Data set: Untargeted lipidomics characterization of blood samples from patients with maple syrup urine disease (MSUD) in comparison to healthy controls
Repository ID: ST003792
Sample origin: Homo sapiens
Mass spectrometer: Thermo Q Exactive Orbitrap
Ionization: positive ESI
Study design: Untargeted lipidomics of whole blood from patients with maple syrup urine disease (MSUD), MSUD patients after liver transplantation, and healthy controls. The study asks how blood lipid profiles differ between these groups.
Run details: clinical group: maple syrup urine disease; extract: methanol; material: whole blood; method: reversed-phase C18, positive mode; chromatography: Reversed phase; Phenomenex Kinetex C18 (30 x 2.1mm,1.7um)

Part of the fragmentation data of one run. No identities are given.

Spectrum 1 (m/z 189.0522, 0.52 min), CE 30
60.0816;55,
84.0814;38,
130.0862;100,
173.2209;16

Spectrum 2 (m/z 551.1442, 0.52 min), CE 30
71.1025;61,
99.1273;64,
210.2434;69,
451.5244;68,
453.1709;100,
491.1718;89

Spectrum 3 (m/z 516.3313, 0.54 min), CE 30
102.1282;100,
229.2048;27,
247.1289;33,
274.8361;26,
431.9982;32,
437.2570;26

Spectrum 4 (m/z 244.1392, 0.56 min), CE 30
68.8931;3,
73.0009;3,
101.0090;17,
119.0192;100,
124.0244;5,
137.0297;46,
142.0351;60,
160.0458;29,
161.0660;86,
179.0401;8,
179.0762;67,
184.0818;8

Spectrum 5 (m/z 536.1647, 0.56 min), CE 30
81.9136;34,
126.1703;35,
239.1818;35,
299.0623;100,
496.0674;43

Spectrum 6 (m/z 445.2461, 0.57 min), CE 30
55.6448;7,
59.0614;100,
72.2483;8,
77.7782;8,
107.5903;7,
114.8164;9,
141.3764;7,
175.6814;8,
432.4833;8

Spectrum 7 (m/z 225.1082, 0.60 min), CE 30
101.0087;16,
119.0194;64,
124.0250;8,
137.0296;23,
142.0350;100,
160.0456;40,
161.0658;32,
163.8392;3,
179.0764;28,
184.0817;3,
209.2350;2

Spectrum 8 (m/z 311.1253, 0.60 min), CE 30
61.0705;43,
66.7803;66,
84.3067;50,
91.5539;100,
240.6522;58

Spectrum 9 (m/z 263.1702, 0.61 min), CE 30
65.9866;14,
119.0195;98,
137.0294;32,
161.0664;100,
179.0765;59

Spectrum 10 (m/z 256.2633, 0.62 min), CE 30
57.3259;69,
91.5551;100,
105.5523;69,
174.0348;94

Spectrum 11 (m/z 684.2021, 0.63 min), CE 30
62.9690;69,
91.0580;96,
170.1356;100,
320.7305;98,
499.7108;100

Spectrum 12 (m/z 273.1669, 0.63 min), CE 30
51.2915;11,
55.0449;12,
91.5502;29,
91.5557;26,
95.0397;14,
117.4596;13,
142.3154;14,
273.1660;100

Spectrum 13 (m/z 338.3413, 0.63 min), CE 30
54.1870;37,
70.7051;43,
91.5527;100,
104.5697;47,
112.6526;52,
196.6962;55,
220.9593;51,
263.8918;51,
266.3438;46,
266.3731;52

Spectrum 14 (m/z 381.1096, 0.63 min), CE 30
86.9915;65,
275.2887;70,
296.3708;77,
320.0620;100

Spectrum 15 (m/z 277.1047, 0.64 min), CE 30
67.0676;44,
110.0162;46,
174.1121;87,
213.8249;46,
277.1054;100

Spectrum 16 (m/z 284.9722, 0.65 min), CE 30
51.8907;26,
52.8161;22,
61.4039;27,
69.5346;33,
91.5539;100,
195.4267;36,
267.3772;36

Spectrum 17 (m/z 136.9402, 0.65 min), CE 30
93.0724;100

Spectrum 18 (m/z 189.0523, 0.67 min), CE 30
60.0819;84,
84.0814;100,
97.9390;72,
149.0718;71

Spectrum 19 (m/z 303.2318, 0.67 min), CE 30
51.7635;58,
56.2865;65,
56.7304;60,
56.7990;58,
61.6962;69,
65.3400;68,
73.2733;69,
91.5528;100,
92.0319;64,
117.9741;75,
189.4962;82,
214.5424;87

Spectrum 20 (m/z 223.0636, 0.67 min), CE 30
53.9138;58,
55.2958;65,
58.7988;58,
73.5333;61,
76.6982;68,
91.5527;100,
94.4009;73,
127.4879;76,
159.0499;71

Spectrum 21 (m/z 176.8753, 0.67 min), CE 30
56.9393;10,
94.9301;14,
100.8582;11,
176.8752;100

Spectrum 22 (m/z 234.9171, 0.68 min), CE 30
51.2968;30,
87.2246;37,
88.0353;37,
120.1081;41,
136.9399;100

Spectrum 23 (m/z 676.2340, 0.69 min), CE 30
75.0216;7,
125.9978;9,
165.0639;8,
292.2616;9,
406.9693;10,
557.1613;29,
616.1777;100,
672.2864;12

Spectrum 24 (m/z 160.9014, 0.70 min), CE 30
100.0761;21,
109.1285;14,
112.9592;14,
160.9015;100

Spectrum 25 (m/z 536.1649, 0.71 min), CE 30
146.1585;42,
167.0548;56,
299.0606;100,
344.9771;53,
503.1111;48

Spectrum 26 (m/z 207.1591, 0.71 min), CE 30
61.9467;31,
72.9294;26,
73.0657;55,
130.9170;34,
143.0364;100,
161.0468;43

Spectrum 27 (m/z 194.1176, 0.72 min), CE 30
52.0551;12,
132.0195;12,
135.0438;58,
138.8171;14,
194.1172;100

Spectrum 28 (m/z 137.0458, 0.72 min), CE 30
95.0860;6,
137.0459;100

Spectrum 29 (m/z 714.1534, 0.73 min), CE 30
59.0075;71,
92.8572;86,
136.8807;86,
366.2195;97,
432.4152;100

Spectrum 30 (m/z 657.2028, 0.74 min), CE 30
68.9670;5,
107.0860;5,
110.9666;5,
197.0494;5,
203.9688;5,
224.8635;6,
492.8235;7,
557.1650;39,
616.1774;100

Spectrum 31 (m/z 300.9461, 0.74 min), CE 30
50.3040;65,
79.6471;77,
91.5506;100,
91.5555;86,
187.0917;92

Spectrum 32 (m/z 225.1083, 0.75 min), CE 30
101.0091;10,
119.0193;67,
124.0248;7,
137.0296;30,
142.0350;100,
160.0456;37,
161.0660;26,
179.0766;26,
184.0825;3,
190.0490;2,
206.0745;2

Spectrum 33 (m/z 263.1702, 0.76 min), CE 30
62.0202;30,
76.0556;27,
119.0194;100,
137.0297;57,
161.0666;73,
179.0781;34

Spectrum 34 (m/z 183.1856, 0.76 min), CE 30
71.0864;21,
86.0972;16,
98.0976;16,
100.0248;16,
142.0352;44,
160.0457;28,
183.1857;100

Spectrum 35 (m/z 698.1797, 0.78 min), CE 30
62.9695;64,
242.1319;72,
276.9754;81,
304.0899;83,
470.4718;92,
550.6923;100

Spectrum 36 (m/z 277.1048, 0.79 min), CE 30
52.9829;66,
62.0345;59,
130.0864;98,
157.0503;76,
171.1967;77,
174.1117;100

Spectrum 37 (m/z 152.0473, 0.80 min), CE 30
58.0660;13,
59.0739;19,
60.0648;5,
79.9255;5,
152.0473;100

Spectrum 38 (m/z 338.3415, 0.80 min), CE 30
53.9366;62,
60.3219;83,
61.3101;78,
65.3832;72,
69.3692;71,
73.1728;87,
90.2888;90,
197.1931;86,
272.4341;100

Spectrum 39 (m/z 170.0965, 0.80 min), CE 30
54.9488;6,
170.0964;100

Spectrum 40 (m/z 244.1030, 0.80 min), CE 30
101.0087;26,
119.0193;100,
137.0297;48,
142.0350;69,
143.0555;8,
160.0457;22,
161.0293;5,
161.0661;73,
179.0404;11,
179.0763;61,
184.0826;6

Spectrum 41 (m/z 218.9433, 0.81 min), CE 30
52.0983;48,
58.3467;44,
58.5493;53,
91.5530;65,
115.6670;60,
116.5749;49,
136.9400;100,
140.8578;51,
147.3468;49,
173.4829;63,
210.6811;47

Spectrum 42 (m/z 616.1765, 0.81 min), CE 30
61.9069;3,
101.0266;2,
108.9323;2,
146.1007;2,
189.1734;2,
273.0563;3,
498.1476;3,
557.1641;54,
616.1765;100

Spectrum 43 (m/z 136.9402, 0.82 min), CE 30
68.9764;99,
133.8802;100

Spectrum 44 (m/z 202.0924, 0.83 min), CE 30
57.9886;66,
70.8814;66,
105.9517;79,
119.0195;80,
137.0296;95,
142.0351;100

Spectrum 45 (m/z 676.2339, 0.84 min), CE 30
557.1630;29,
616.1768;100

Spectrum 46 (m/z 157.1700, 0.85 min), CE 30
95.9456;8,
128.9905;9,
138.8466;10,
157.1698;100

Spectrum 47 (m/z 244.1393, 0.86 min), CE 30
51.0282;3,
88.0051;4,
101.0087;18,
105.0638;5,
119.0193;90,
137.0295;51,
142.0349;64,
143.0564;5,
160.0458;35,
161.0302;8,
161.0659;100,
179.0402;13,
179.0766;88,
184.0820;12

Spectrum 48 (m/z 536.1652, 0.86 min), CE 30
177.9829;44,
288.1136;45,
299.0616;100,
344.0910;52

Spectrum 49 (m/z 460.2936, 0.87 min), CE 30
62.9554;71,
175.2221;83,
219.8860;78,
412.9553;100

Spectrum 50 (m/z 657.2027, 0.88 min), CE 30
61.9071;4,
66.9320;4,
93.0210;4,
324.2844;5,
557.1628;45,
616.1756;100,
623.5575;7

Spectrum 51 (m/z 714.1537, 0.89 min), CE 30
89.9725;78,
171.8296;85,
268.8979;91,
409.7461;100,
704.7112;99

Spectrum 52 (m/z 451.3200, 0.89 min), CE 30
77.9883;12,
104.9940;12,
111.0679;11,
251.1381;13,
268.2633;100

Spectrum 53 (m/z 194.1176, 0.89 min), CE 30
61.8908;7,
82.1145;7,
114.9692;9,
135.0443;25,
176.8712;8,
194.1179;100

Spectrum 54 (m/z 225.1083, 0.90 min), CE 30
101.0088;13,
103.8477;2,
119.0194;60,
124.0246;7,
137.0295;35,
142.0350;100,
160.0455;43,
161.0660;32,
179.0398;4,
179.0766;24,
184.0823;4

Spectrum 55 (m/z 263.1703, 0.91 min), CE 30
93.0414;25,
95.1333;36,
106.9320;31,
119.0192;82,
137.0299;37,
161.0659;100,
179.0760;62

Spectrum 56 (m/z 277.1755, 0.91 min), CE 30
72.0589;41,
72.0758;35,
91.0053;37,
120.1156;37,
129.8850;40,
157.0497;80,
174.1121;100,
277.1749;81

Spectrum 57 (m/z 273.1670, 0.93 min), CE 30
52.8331;14,
58.4549;15,
85.1766;15,
91.5537;82,
138.0101;18,
144.7551;17,
273.1660;100

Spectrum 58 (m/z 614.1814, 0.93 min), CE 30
51.9978;36,
191.0001;38,
191.0777;34,
196.8684;37,
291.3345;39,
304.0662;41,
489.3063;43,
555.1632;56,
614.1762;100

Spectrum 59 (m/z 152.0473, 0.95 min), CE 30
58.0662;9,
59.0740;21,
59.0766;4,
92.1255;4,
107.0732;5,
124.0760;5,
146.8606;4,
152.0473;100

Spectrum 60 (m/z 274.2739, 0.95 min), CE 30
69.9198;14,
103.9239;17,
136.0637;15,
274.2733;100
